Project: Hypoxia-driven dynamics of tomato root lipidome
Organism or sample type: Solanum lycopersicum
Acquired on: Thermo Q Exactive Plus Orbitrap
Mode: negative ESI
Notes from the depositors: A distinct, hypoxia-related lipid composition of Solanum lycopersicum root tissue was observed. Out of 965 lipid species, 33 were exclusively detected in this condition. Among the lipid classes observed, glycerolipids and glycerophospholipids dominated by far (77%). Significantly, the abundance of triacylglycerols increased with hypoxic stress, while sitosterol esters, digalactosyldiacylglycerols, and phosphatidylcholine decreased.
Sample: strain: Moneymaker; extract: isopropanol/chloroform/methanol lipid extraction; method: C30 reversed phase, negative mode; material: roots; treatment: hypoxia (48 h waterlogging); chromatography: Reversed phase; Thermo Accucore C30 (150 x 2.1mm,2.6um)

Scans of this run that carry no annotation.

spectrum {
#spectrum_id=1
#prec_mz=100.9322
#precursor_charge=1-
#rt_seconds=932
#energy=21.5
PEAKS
99.9244	32
100.9028	1
100.9246	33
100.9322	100
100.9651	1
101.0232	1
}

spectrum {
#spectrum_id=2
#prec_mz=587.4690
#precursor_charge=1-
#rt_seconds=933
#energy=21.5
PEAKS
75.9978	1
216.2214	1
268.2130	1
316.1337	1
405.4542	1
543.4797	4
587.4681	100
}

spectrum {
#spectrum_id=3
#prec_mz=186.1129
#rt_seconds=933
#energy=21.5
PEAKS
55.9292	2
73.8906	2
97.0640	3
125.0960	56
127.8878	3
142.0939	3
142.8973	7
158.8918	10
186.1127	100
}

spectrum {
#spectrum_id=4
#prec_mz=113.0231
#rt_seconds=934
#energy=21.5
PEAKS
59.0487	2
68.9943	100
}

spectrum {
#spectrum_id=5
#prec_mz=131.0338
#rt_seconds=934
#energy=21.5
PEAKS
69.0571	100
85.0644	9
87.0438	24
99.9243	8
113.0225	6
113.9249	30
131.0336	12
}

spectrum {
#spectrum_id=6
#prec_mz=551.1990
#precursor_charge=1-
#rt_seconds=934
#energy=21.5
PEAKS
65.8836	2
68.9947	20
68.9991	43
71.0653	2
71.0863	2
75.9180	2
112.9843	100
127.9863	2
290.9181	2
328.1828	2
}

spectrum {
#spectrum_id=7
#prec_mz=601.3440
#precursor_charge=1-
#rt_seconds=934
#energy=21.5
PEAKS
60.9209	2
259.2953	2
519.3244	3
565.2761	4
565.3668	100
565.4584	3
}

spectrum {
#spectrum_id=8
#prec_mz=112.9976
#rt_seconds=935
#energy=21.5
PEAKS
59.0487	1
68.9943	100
}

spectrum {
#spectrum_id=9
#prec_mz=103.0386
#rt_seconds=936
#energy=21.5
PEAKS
57.0331	100
59.0487	33
99.9242	13
100.9246	15
103.0386	39
}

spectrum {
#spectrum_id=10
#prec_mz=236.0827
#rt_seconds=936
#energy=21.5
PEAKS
87.9238	13
91.9299	17
103.9190	27
146.9377	15
174.0088	33
176.0245	87
178.0405	100
190.9276	10
204.9408	10
236.0831	27
}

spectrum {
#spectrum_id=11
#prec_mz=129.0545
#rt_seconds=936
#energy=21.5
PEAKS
72.9331	29
84.9838	53
85.0282	100
99.9248	30
129.0543	46
}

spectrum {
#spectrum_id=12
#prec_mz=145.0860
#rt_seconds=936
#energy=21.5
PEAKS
56.9715	1
69.0984	25
69.1027	4
83.0488	8
92.0227	1
99.0801	5
99.9244	5
100.9322	42
101.0595	7
101.9324	2
115.9194	100
116.9195	9
116.9272	3
145.0858	7
}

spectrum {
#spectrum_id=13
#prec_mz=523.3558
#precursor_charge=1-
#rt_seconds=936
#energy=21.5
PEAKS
58.9617	2
72.0788	2
99.0476	2
221.9155	2
426.4276	2
521.5807	2
523.3559	100
}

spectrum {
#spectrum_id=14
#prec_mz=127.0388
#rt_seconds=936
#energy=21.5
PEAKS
83.0487	100
124.0895	41
127.0386	79
}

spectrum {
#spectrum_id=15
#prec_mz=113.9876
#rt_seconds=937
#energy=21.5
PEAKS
57.0330	3
59.0486	2
68.9943	100
69.9976	76
89.0825	2
97.9299	9
113.9876	18
}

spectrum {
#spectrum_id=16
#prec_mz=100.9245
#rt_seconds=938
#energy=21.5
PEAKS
99.9243	36
100.9246	37
100.9322	100
101.0225	1
}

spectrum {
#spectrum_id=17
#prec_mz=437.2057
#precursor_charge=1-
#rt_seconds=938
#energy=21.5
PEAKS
50.5507	5
55.0254	7
56.0909	6
68.9942	9
71.1106	5
97.2675	23
100.4465	5
111.2867	5
112.9842	100
219.3167	13
229.3493	6
281.5013	5
}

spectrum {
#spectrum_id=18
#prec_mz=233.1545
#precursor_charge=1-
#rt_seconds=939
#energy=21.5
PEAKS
83.0484	2
159.0656	1
168.0974	1
188.9410	1
233.1543	100
}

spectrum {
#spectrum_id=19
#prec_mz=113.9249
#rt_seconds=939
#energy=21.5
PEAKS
57.0332	4
59.0487	2
68.9943	100
69.9977	84
94.0569	2
97.9299	8
113.9249	65
}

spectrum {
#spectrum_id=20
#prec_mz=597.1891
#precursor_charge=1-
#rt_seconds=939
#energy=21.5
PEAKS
56.0350	5
57.9596	4
70.9343	26
70.9376	7
100.9325	12
101.9670	5
112.9842	16
115.9194	46
118.1184	4
127.0178	4
158.9745	100
195.0415	5
}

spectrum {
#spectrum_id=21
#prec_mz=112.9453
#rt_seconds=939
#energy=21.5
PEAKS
59.0488	1
68.9943	100
}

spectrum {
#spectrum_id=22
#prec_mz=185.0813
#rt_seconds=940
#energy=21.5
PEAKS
59.0123	8
69.8820	6
71.0873	33
110.9068	7
125.0960	27
140.8994	40
140.9900	7
141.0909	100
156.8940	78
185.0814	67
}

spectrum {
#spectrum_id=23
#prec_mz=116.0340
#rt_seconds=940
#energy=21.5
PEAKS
73.0281	5
98.0232	4
99.9243	100
100.9244	4
}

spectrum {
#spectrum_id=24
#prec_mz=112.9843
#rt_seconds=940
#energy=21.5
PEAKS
59.0488	1
68.9943	100
112.9843	10
}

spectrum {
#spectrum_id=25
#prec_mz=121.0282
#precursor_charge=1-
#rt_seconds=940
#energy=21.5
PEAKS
52.0595	2
68.0144	2
94.0282	5
121.0282	100
}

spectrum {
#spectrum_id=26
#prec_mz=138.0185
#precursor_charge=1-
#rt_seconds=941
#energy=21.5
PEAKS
70.8877	4
70.8919	14
108.0205	8
118.9053	3
138.0186	100
}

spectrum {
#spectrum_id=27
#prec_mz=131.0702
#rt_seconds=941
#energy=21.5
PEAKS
69.0602	52
69.0644	100
85.0646	14
87.0438	42
99.9243	17
113.9249	42
131.0700	38
}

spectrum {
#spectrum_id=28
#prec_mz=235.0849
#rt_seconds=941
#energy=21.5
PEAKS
90.9320	50
99.8895	16
100.9454	18
102.9322	24
128.9843	37
145.0156	100
146.9588	78
176.0230	19
178.0411	30
189.1713	21
}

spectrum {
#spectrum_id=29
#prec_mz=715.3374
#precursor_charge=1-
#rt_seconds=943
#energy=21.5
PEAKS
68.9942	13
81.9194	3
97.9462	3
106.9413	3
112.9842	100
132.1520	3
255.2327	4
259.3099	3
276.9481	3
279.2328	7
565.3704	3
584.5632	3
590.5765	3
}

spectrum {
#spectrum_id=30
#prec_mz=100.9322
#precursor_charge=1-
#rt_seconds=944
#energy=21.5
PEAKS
83.9290	1
100.9322	100
}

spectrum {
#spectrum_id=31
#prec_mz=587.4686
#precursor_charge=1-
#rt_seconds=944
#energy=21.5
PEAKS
65.2758	6
70.3721	2
543.4788	4
587.4683	100
}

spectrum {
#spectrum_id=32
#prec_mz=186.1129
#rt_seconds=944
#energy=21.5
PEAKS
52.8970	2
64.0525	2
125.0959	65
127.8884	2
142.8971	11
158.8922	16
169.0848	3
178.0627	2
179.1994	2
186.1128	100
}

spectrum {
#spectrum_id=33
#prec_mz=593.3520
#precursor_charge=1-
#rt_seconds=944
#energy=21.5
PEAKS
58.9284	3
100.9323	14
115.9195	39
158.9745	100
184.9209	3
212.0183	4
556.1824	4
}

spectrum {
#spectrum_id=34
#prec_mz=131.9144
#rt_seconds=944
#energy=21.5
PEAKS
99.9244	8
100.9321	4
111.8867	1
115.9194	100
}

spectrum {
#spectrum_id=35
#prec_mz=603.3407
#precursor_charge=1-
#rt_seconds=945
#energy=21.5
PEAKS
63.0419	6
105.0369	4
205.8012	4
212.8209	4
485.2274	4
565.3670	100
567.3654	99
594.6749	4
}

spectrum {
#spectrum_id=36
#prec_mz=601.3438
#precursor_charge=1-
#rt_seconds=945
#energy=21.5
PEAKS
70.9333	11
70.9367	2
126.9082	2
161.8689	2
297.0611	2
519.3247	2
565.2751	3
565.3666	100
580.4414	2
}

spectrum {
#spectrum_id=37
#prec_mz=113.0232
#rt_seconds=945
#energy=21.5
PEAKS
59.0488	1
68.9943	100
}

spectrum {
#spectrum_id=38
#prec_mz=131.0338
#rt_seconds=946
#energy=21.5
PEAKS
62.0075	8
85.0645	38
87.0437	59
98.9379	11
99.9245	29
113.9250	100
131.0337	31
}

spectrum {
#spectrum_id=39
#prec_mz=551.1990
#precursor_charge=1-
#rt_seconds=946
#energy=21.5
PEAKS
68.9942	10
72.8905	2
112.9843	100
143.8443	2
157.0798	2
491.4148	2
507.9471	2
}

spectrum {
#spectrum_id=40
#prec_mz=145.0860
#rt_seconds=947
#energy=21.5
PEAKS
70.8947	6
83.0488	6
96.9888	1
99.0801	3
99.9243	6
100.9322	48
101.0593	6
101.9322	4
115.9194	100
116.9195	11
116.9274	4
145.0858	4
}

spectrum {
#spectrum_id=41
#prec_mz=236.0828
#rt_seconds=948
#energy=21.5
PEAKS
56.0321	8
70.0763	8
91.9298	18
103.9189	21
104.9269	8
145.9294	14
174.0089	26
176.0247	71
178.0397	100
190.9281	12
204.9393	10
218.7798	9
218.8322	12
236.0831	18
}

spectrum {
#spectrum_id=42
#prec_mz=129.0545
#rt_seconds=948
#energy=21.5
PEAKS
50.9526	30
62.8949	26
84.9836	42
85.0279	100
93.8582	26
99.9244	60
101.0234	31
129.0540	31
}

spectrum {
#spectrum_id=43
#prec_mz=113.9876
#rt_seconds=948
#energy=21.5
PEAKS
57.0329	3
59.0487	3
68.9943	100
69.9976	82
97.9299	15
109.0530	2
113.9877	15
}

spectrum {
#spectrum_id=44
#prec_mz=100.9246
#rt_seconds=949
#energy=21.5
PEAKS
99.9244	37
100.9024	1
100.9246	33
100.9322	100
100.9654	1
}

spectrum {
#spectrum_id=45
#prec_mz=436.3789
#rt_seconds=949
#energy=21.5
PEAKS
62.0178	2
85.8693	2
112.9842	13
190.0027	2
330.6792	2
392.3884	4
436.3784	100
}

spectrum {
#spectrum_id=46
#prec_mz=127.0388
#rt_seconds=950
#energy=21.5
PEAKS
56.0232	33
60.9362	30
80.0987	32
83.0486	100
127.0386	52
}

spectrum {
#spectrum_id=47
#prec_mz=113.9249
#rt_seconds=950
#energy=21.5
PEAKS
57.0330	2
59.0486	3
68.9943	93
69.9976	84
97.9298	12
113.9249	100
}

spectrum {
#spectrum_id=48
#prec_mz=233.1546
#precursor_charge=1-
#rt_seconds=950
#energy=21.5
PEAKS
77.0603	1
83.0487	2
130.1711	1
159.0647	1
188.9415	1
216.9500	1
226.8072	1
233.1542	100
}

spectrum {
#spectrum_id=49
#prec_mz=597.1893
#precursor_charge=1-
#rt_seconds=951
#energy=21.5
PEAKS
63.9362	4
99.0120	3
100.9321	13
112.9844	13
115.9195	42
158.9745	100
348.6763	4
550.5247	4
}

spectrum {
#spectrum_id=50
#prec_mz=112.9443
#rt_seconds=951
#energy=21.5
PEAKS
59.0487	2
68.9943	100
}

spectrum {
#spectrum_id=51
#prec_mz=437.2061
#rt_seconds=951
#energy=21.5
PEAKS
68.9942	8
78.8829	4
112.9842	100
133.9678	4
293.7865	4
}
